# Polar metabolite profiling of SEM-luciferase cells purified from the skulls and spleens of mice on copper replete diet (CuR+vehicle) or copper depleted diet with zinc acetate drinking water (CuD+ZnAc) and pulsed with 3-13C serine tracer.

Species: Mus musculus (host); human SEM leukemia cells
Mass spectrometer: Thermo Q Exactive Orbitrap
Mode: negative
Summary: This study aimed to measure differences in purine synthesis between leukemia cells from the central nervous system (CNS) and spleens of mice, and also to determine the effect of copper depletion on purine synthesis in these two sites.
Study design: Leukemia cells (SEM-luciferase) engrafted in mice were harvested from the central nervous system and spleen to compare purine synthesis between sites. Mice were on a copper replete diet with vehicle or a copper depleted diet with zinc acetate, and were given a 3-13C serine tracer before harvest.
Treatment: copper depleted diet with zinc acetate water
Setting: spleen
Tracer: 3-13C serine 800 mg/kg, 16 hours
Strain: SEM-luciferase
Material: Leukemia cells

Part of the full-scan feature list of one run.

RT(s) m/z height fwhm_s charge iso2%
528 393.049 5.9e6 34 - -
528 169.992 3.9e6 85 - -
530 132.031 1.3e7 6 1 -
530 305.052 3.3e6 42 - -
532 127.004 1.9e7 9 - -
532 99.009 6.7e6 13 - -
534 176.028 1.2e8 10 - -
534 132.031 1.2e7 8 - -
535 175.019 1.2e7 8 - -
535 175.018 1.2e7 15 - -
535 112.988 5.6e6 13 - -
536 111.009 9.0e6 8 - -
536 343.996 4.8e6 13 1 -
536 218.031 4.3e6 54 - -
537 503.056 2.5e7 14 1 -
537 435.079 1.4e7 16 1 4
537 426.956 1.2e7 23 1 9
540 127.004 1.3e7 6 - -
540 506.060 1.3e7 15 1 10
540 307.066 7.8e6 15 - -
541 153.997 9.0e7 26 - -
541 304.062 1.5e7 16 - -
542 75.009 1.3e7 8 1 -
544 94.981 1.2e7 18 - -
547 75.009 1.4e7 7 1 -
547 171.007 9.1e6 14 1 -
547 352.998 8.4e6 13 1 52
547 89.025 3.7e6 24 - -
550 94.981 1.2e7 3 - -
551 106.996 1.5e7 15 - -
551 174.041 3.3e6 17 - -
552 75.009 8.1e6 8 - -
553 117.020 4.4e6 17 - -
555 348.002 4.7e6 13 1 -
556 339.058 1.1e7 16 1 -
557 87.009 3.8e7 5 - -
557 94.981 1.3e7 8 - -
558 277.944 2.5e7 16 1 8
558 101.025 1.2e7 12 - -
558 385.064 1.0e7 59 1 -
559 152.981 3.4e6 32 - -
563 111.009 3.0e7 28 1 1
563 99.009 1.5e7 23 1 -
563 117.020 8.3e6 22 - -
563 83.014 4.7e6 27 1 -
564 191.020 2.1e8 25 1 1
564 147.030 1.9e8 25 1 1
564 87.009 5.5e7 17 1 1
564 165.041 1.9e7 27 1 -
564 408.048 1.4e7 22 - -
564 423.041 4.0e6 22 - -
564 71.014 3.5e6 29 1 -
565 409.044 5.6e7 22 1 5
565 391.034 5.1e7 23 1 3
565 209.031 4.5e7 22 1 2
565 383.048 2.5e7 22 1 -
565 401.059 2.5e7 20 1 3
565 390.038 1.2e7 24 - -
565 85.030 1.1e7 21 1 -
565 426.023 6.8e6 14 1 -
565 426.059 5.4e6 21 - -
565 89.025 4.2e6 24 - -
566 129.020 1.6e8 27 1 1
566 427.055 2.1e7 21 1 -
566 101.025 1.6e7 8 - -
566 419.069 1.1e7 18 1 4
566 606.076 6.6e6 14 1 -
567 127.004 1.1e7 33 - -
568 341.074 7.4e6 35 1 -
578 425.039 6.6e6 29 1 -
579 347.041 7.3e6 14 1 4
580 94.981 1.2e7 12 - -
581 140.012 1.9e7 20 1 -
581 75.009 1.6e7 15 - -
581 245.972 6.3e6 21 1 6
582 163.025 3.0e7 15 1 1
582 207.015 2.9e7 15 1 -
582 105.019 1.4e7 20 1 -
582 423.024 6.7e6 21 1 -
582 128.036 6.1e6 9 - -
587 127.004 8.3e6 7 - -
588 94.981 1.3e7 10 - -
588 99.009 5.4e6 6 - -
590 145.015 5.8e6 44 - -
592 78.959 4.9e6 8 - -
593 106.996 1.6e7 47 - -
593 407.029 1.5e7 28 1 -
593 128.036 6.1e6 14 - -
593 406.033 3.5e6 28 - -
596 194.947 4.0e6 16 - -
596 176.936 3.8e6 16 - -
597 96.970 4.0e7 5 - -
599 127.004 6.8e6 9 - -
599 78.959 4.7e6 17 - -
600 105.019 8.7e6 13 - -
600 377.018 3.3e6 13 1 -
601 123.999 8.4e6 13 - -
602 96.970 4.0e7 17 - -
606 133.015 2.9e7 14 1 1
606 365.038 5.0e6 26 - -
608 111.009 1.0e7 8 - -
608 128.036 5.7e6 13 - -
608 170.994 3.9e6 16 1 -
609 173.010 1.6e7 26 - -
611 105.019 5.1e6 23 - -
613 153.997 7.4e7 53 - -
613 127.004 6.3e6 22 - -
613 128.036 5.4e6 19 - -
613 323.063 4.0e6 36 1 -
614 123.999 1.0e7 35 - -
615 94.981 1.2e7 5 - -
623 153.997 6.7e7 9 - -
624 135.030 2.5e8 17 1 1
624 96.970 1.2e7 12 - -
625 423.024 1.5e8 17 1 3
625 207.015 5.5e7 19 1 2
625 136.033 1.1e7 17 - -
625 228.997 3.5e6 21 1 -
626 422.028 3.6e7 17 - -
626 437.020 3.7e6 13 1 5
630 94.981 1.2e7 14 - -
630 128.036 5.0e6 6 - -
630 565.050 4.4e6 13 1 6
636 175.025 6.9e7 10 - -
636 128.036 5.3e6 9 - -
636 379.034 3.9e6 23 1 -
637 105.019 6.0e6 9 - -
638 505.990 8.6e6 13 1 5
639 153.997 7.6e7 21 - -
640 105.020 6.7e6 10 - -
640 527.959 6.0e6 17 1 18
640 75.009 3.3e6 21 - -
642 263.476 6.0e6 16 2 -
643 94.981 1.2e7 48 - -
643 105.019 6.7e6 3 - -
644 363.039 4.4e6 21 1 -
650 128.036 4.8e6 12 - -
650 111.009 4.1e6 14 - -
654 123.999 1.0e7 23 - -
656 118.999 1.7e7 14 1 -
666 111.009 4.0e6 7 - -
672 175.025 7.5e7 109 - -
672 88.988 2.0e7 5 - -
672 123.999 1.1e7 28 - -
672 128.036 4.9e6 12 - -
672 96.970 4.8e6 16 - -
673 267.036 6.1e6 15 1 4
673 313.005 3.5e6 20 1 -
677 165.041 2.9e7 15 1 1
677 209.031 1.6e7 16 1 -
681 307.012 9.0e6 12 1 2
682 88.988 1.3e8 9 1 1
682 220.940 1.5e7 13 1 3
682 148.955 3.7e6 10 - -
684 210.973 3.4e6 16 - -
688 88.988 1.2e8 9 - -
689 128.036 4.6e6 15 - -
689 96.970 3.4e6 8 - -
692 409.044 4.1e6 20 1 4
698 123.009 4.9e6 6 - -
699 96.960 7.0e6 12 - -
702 216.015 1.6e7 16 1 -
702 198.004 1.1e7 56 - -
702 123.009 7.2e6 11 1 -
702 124.017 5.8e6 14 - -
703 154.015 3.9e7 15 1 1
703 125.025 4.9e6 15 1 -
703 333.047 4.8e6 26 1 3
705 94.981 1.1e7 15 - -
705 96.960 5.6e6 37 - -
705 128.036 4.7e6 34 - -
708 155.993 5.4e6 137 - -
709 191.020 2.4e7 18 1 1
709 111.009 4.1e6 15 - -
716 123.999 4.9e7 8 - -
716 122.991 6.6e6 7 1 -
717 197.977 5.3e6 10 - -
719 152.989 1.1e7 18 1 24
719 151.994 3.5e6 19 - -
719 168.984 3.5e6 18 - -
720 197.987 1.0e9 19 1 5
720 213.982 3.0e7 19 - -
720 108.992 5.7e6 22 - -
720 458.904 3.5e6 30 1 48
721 198.986 5.2e6 20 - -
721 125.002 4.1e6 19 - -
722 136.994 6.4e6 21 1 5
722 198.004 4.7e6 9 - -
722 138.986 4.6e6 20 - -
722 197.995 4.1e6 14 - -
723 153.997 4.9e8 20 1 5
723 106.996 1.2e8 20 1 -
723 110.991 1.3e7 14 - -
724 123.999 6.8e7 11 - -
724 139.994 4.0e6 20 - -
728 197.979 5.4e6 16 - -
730 129.020 2.0e7 11 1 1
731 94.981 1.1e7 8 - -
731 111.009 5.5e6 23 1 -
733 173.010 1.7e7 16 1 2
741 135.030 6.1e6 22 - -
743 128.036 4.2e6 11 - -
747 128.036 4.6e6 6 - -
747 172.026 3.2e6 32 - -
751 216.015 1.1e7 31 1 -
754 135.030 5.9e6 23 - -
755 116.983 2.4e7 20 1 1
756 94.981 1.1e7 65 - -
757 312.037 4.1e6 19 1 3
762 198.005 1.6e7 69 - -
767 229.959 3.5e6 22 1 11
771 189.005 1.8e7 14 1 1
775 347.027 1.6e7 19 1 3
780 127.004 3.6e6 39 - -
785 128.036 3.8e6 6 - -
796 127.004 7.4e6 27 - -
798 128.036 3.8e6 13 - -
804 128.036 3.9e6 6 - -
809 153.997 2.3e7 84 - -
809 94.981 1.1e7 15 - -
809 135.030 5.8e6 84 - -
810 128.036 4.2e6 7 - -
816 289.021 5.5e6 18 1 3
816 128.036 3.8e6 7 - -
816 320.063 3.6e6 14 1 -
817 94.981 9.3e6 6 - -
841 347.027 5.8e6 20 1 4
846 128.036 3.8e6 16 - -
867 128.036 3.8e6 12 - -
873 128.036 3.9e6 8 - -
883 135.030 5.0e6 27 - -
883 128.036 3.8e6 29 - -
895 94.981 9.8e6 6 - -
911 213.982 8.2e6 29 1 4
911 128.036 3.7e6 5 - -
916 153.997 1.8e7 173 - -
916 147.030 4.2e6 24 - -
916 128.036 3.7e6 8 - -
920 410.961 4.3e7 24 1 8
927 94.981 1.0e7 66 - -
950 128.036 3.6e6 8 - -
963 128.036 3.6e6 8 - -
966 363.978 4.2e6 19 1 4
972 128.036 3.4e6 8 - -
980 128.036 3.7e6 8 - -
992 128.036 3.7e6 11 - -
1014 128.036 3.7e6 19 - -
1027 128.036 3.5e6 6 - -
1038 128.036 3.5e6 13 - -
